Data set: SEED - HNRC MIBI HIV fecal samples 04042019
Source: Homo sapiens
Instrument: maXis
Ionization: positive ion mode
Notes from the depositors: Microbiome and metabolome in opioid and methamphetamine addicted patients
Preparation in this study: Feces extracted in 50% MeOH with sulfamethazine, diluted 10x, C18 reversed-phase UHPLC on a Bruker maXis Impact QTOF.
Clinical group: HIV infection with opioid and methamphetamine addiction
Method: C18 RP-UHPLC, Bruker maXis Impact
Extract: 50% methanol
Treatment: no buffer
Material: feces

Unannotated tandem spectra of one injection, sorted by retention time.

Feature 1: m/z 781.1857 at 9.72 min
strong (>30%): 781.1871
medium (5-30%): 223.0663 281.0544 299.0634 355.0706 356.0745 357.0692 359.0315 373.0996
weak (<5%): 224.0644 225.0632 282.0503 283.0502 285.0120 301.0606 341.0222 343.0158 358.0667 361.0291 371.1043 372.1051 431.0892

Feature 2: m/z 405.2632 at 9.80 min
strong (>30%): 405.2621
medium (5-30%): 131.0741 137.0614 168.0382 177.0941 178.0954

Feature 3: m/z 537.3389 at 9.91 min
strong (>30%): 537.3395
medium (5-30%): 250.2553 282.2833 308.3344
weak (<5%): 142.0279 256.2693 268.2778 281.2957 283.2842 299.3091 309.3338 336.8107 356.0730 408.7896 476.5244 499.2727 534.5677 535.3902 535.5655

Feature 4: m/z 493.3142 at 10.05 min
strong (>30%): 493.3134
medium (5-30%): 187.0378 453.3335
weak (<5%): 318.7925 434.4734 435.4727 491.3109 491.3488

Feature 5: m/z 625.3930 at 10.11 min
strong (>30%): 622.0294
medium (5-30%): 477.9899 540.0068 623.0320 625.3947

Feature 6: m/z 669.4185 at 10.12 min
strong (>30%): 669.4195
medium (5-30%): 666.6176 667.6231
weak (<5%): 443.3404 667.4169

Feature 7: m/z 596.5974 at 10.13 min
strong (>30%): 256.2664 340.3567 578.5855 579.5928
medium (5-30%): 95.0860 109.1055 257.2700 284.2982 313.3354 321.2407 322.3486 323.3519 341.3626 356.2179 358.3669 560.5795 580.5834 596.5997
weak (<5%): 312.3307 357.2237 561.5861 593.5038

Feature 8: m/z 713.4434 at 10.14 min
strong (>30%): 711.5176 713.4443
medium (5-30%): 269.2500 711.6201
weak (<5%): 355.0727 578.5109 591.4373 710.5264 710.6066 711.4231

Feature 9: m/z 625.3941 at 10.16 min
strong (>30%): 622.0288
medium (5-30%): 477.9919 540.0063 623.0318 625.3923
weak (<5%): 558.0177

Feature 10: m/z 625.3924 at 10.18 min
strong (>30%): 622.0289
medium (5-30%): 540.0083 623.0309 625.3929
weak (<5%): 477.9908

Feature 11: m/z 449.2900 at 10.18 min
strong (>30%): 449.2923
medium (5-30%): 156.0788 165.0952 184.8892 187.0384
weak (<5%): 181.0872 447.2966

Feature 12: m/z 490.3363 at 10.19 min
strong (>30%): 224.0373 490.3341
medium (5-30%): 187.0368 208.0456 226.0388 434.4777 440.3513 487.3603
weak (<5%): 473.3267

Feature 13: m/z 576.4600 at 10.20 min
strong (>30%): 576.4609
medium (5-30%): 334.2384
weak (<5%): 335.2418 348.2599 573.4878 573.5566 574.5049 574.5809

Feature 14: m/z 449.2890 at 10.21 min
strong (>30%): 187.0382 449.2881
weak (<5%): 337.1597

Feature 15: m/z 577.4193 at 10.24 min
strong (>30%): 577.4200
medium (5-30%): 457.3613 575.3779 575.4819 575.5525
weak (<5%): 209.1560 574.5237

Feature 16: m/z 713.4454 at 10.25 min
strong (>30%): 713.4447
medium (5-30%): 414.3031 577.4188 710.5364 711.5046 711.5482
weak (<5%): 237.0783 339.2677 457.3617 683.4810 710.5997

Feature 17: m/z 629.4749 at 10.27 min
strong (>30%): 572.4665 626.3945 627.4252 629.4750
medium (5-30%): 223.0649 236.2442 240.2681 281.0547 299.0616 355.0667 357.0721 456.3533 457.3621 458.3687 512.4482 573.4710 585.5392 586.5436 625.3986 626.4797 627.5315 627.9280

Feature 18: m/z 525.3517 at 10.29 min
strong (>30%): 457.3647
medium (5-30%): 264.2711 458.3701 522.5991 523.6038
weak (<5%): 250.2595 268.2630 282.2793 522.3138

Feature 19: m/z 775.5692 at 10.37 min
strong (>30%): 775.5693
medium (5-30%): 772.5754 773.5775
weak (<5%): 277.2185 281.0511 284.2627 341.0212 355.0701 413.3488 549.5125 612.4599 771.5767

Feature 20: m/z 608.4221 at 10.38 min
strong (>30%): 608.4197
medium (5-30%): 370.2359 605.4551 606.4520
weak (<5%): 165.0922 283.2651 310.3141 357.2742 605.2999 605.3811 605.5168 606.5139

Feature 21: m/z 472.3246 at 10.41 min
strong (>30%): 472.3260
medium (5-30%): 208.0442
weak (<5%): 181.0364

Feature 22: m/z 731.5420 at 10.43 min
strong (>30%): 731.5430
medium (5-30%): 728.5577
weak (<5%): 216.9229 277.2159 419.2563 493.3117 612.4703 613.4557 662.4429 728.4806 728.6365 729.5543

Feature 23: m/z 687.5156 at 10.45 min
strong (>30%): 687.5170
weak (<5%): 187.0339 463.3525 548.4996 549.5052 620.5597 627.4333 629.4493 684.4580 684.5193 684.6046 685.4342 685.5520 685.6082 685.9368

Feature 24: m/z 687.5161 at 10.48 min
strong (>30%): 687.5176
weak (<5%): 165.0908 233.1917 449.2855 560.5043 684.5224 684.6153 685.4286 685.5325 685.6215

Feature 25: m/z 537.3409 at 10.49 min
strong (>30%): 264.2705 537.3409
medium (5-30%): 252.2736 265.2755 282.2804 283.2843
weak (<5%): 121.1024 253.2738 256.2665

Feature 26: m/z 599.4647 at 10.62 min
strong (>30%): 599.4646
weak (<5%): 109.1027 149.1337 213.0673 245.1564 361.2304 371.3692 502.5121 542.4916 597.4844 597.5176

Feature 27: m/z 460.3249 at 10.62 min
strong (>30%): 460.3261
medium (5-30%): 194.0282
weak (<5%): 165.0908 195.0357 196.0388 457.2624 458.3095

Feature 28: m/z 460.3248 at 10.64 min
strong (>30%): 460.3252
medium (5-30%): 194.0287 195.0361
weak (<5%): 196.0404 197.0371 458.3514

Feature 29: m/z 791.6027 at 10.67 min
strong (>30%): 791.6005
weak (<5%): 537.3396 626.4722 723.5727 789.5801

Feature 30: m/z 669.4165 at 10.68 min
strong (>30%): 669.4191
medium (5-30%): 666.6151
weak (<5%): 419.3037 666.5013 667.3962 667.5439 667.6213

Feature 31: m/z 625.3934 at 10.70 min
strong (>30%): 622.0290 625.3918
medium (5-30%): 477.9922 540.0087 623.0318
weak (<5%): 558.0185

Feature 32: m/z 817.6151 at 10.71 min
strong (>30%): 817.6164
weak (<5%): 593.5218 814.3488 814.5690 815.6092

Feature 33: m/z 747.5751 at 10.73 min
strong (>30%): 747.5748
weak (<5%): 463.3519 464.3559 493.3199 494.3213 687.5264 745.4822 745.6141

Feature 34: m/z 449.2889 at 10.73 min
strong (>30%): 449.2875
medium (5-30%): 148.0355 167.0508 446.2644
weak (<5%): 127.0394 183.0038 187.0388 266.2890 337.1645 447.2776

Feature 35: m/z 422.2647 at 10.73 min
strong (>30%): 420.2499
medium (5-30%): 148.0345 167.0511 183.0053 240.2720
weak (<5%): 149.0356 223.0249

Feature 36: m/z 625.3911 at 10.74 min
strong (>30%): 622.0284 625.3922
medium (5-30%): 477.9897 540.0056 623.0333

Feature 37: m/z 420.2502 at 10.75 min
strong (>30%): 420.2504
medium (5-30%): 148.0359 166.0429 167.0512 183.0052 223.0223
weak (<5%): 132.0835 147.0256 149.0176 149.0380 150.0294 168.0577 175.0327 185.0014 198.0194 236.0333 237.0378 240.2694 321.1568 418.2902

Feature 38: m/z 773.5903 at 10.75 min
strong (>30%): 773.5906
weak (<5%): 355.0696 493.3132 706.6423 771.5676

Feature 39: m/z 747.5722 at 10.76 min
strong (>30%): 745.6118 747.5743
medium (5-30%): 463.3580 464.3604
weak (<5%): 329.2434 632.5923 701.4967 745.8254

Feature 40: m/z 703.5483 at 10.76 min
strong (>30%): 703.5482
weak (<5%): 165.0908 223.0630 355.0733 429.0899 449.2895 450.2984 613.4778 632.5965 633.6114 641.4435 642.4489 644.5847 700.4548 701.4228 701.5280 701.6079

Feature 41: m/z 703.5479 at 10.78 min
strong (>30%): 703.5497
weak (<5%): 223.0664 355.0704 449.2881 450.2932 632.5970 700.6002 701.5204

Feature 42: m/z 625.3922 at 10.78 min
strong (>30%): 622.0284
medium (5-30%): 540.0054 623.0330 625.3907
weak (<5%): 477.9915

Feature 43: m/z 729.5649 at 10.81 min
strong (>30%): 729.5640
medium (5-30%): 449.2893 685.4421
weak (<5%): 450.2897 686.4424 726.5532 727.5498 727.6118

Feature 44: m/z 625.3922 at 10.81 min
strong (>30%): 622.0291 625.3933
medium (5-30%): 540.0074 623.0320
weak (<5%): 477.9936

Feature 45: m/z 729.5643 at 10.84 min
strong (>30%): 685.4357 686.4387
medium (5-30%): 687.4434 729.5638

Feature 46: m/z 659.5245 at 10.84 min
strong (>30%): 659.5225
medium (5-30%): 405.2639 439.2051 495.2689 496.2689 551.3276 607.3899
weak (<5%): 383.1397 406.2709 440.2078 552.3295 608.3920 657.5033

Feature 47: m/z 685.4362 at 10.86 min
strong (>30%): 685.4362
weak (<5%): 685.5373

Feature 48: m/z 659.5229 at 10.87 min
strong (>30%): 495.2676 551.3284 659.5214
medium (5-30%): 383.1411 405.2649 439.2068 496.2697 552.3356 607.3909 608.3936
weak (<5%): 440.2057

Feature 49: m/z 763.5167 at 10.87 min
strong (>30%): 101.0725 760.5790
medium (5-30%): 102.0733 761.5891
weak (<5%): 759.5737

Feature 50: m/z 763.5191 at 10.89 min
strong (>30%): 101.0722 761.5913
medium (5-30%): 102.0749 760.5768

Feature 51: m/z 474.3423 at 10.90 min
strong (>30%): 474.3416
medium (5-30%): 208.0450 209.0518
weak (<5%): 210.0509 211.0495 471.3320 472.3369

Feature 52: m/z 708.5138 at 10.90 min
strong (>30%): 495.2664 551.3304 607.3947 663.4606 664.4512 706.1475 706.4830 706.8230
medium (5-30%): 187.0386 311.2928 357.0692 383.1372 439.2083 496.2750 551.2747 552.3318 608.3966 639.5314 640.5284 705.5174 705.5762 706.6154

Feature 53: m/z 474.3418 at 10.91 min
strong (>30%): 474.3415
medium (5-30%): 208.0446 209.0519
weak (<5%): 210.0535

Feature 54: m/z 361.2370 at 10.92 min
strong (>30%): 361.2352
weak (<5%): 226.9517 249.1089

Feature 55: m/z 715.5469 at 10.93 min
strong (>30%): 713.4451 715.5496

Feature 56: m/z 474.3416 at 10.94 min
strong (>30%): 474.3414
medium (5-30%): 208.0448 209.0514
weak (<5%): 210.0527

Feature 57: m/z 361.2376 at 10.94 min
strong (>30%): 361.2350
medium (5-30%): 81.0743 90.9793 158.9650
weak (<5%): 226.9523

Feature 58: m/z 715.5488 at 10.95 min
strong (>30%): 713.4443 715.5509

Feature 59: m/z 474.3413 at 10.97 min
strong (>30%): 474.3412
medium (5-30%): 208.0444 209.0513
weak (<5%): 210.0511

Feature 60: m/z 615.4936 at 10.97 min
strong (>30%): 615.4964
medium (5-30%): 361.2381
weak (<5%): 362.2401 503.3734 613.4796 613.5599 613.5997
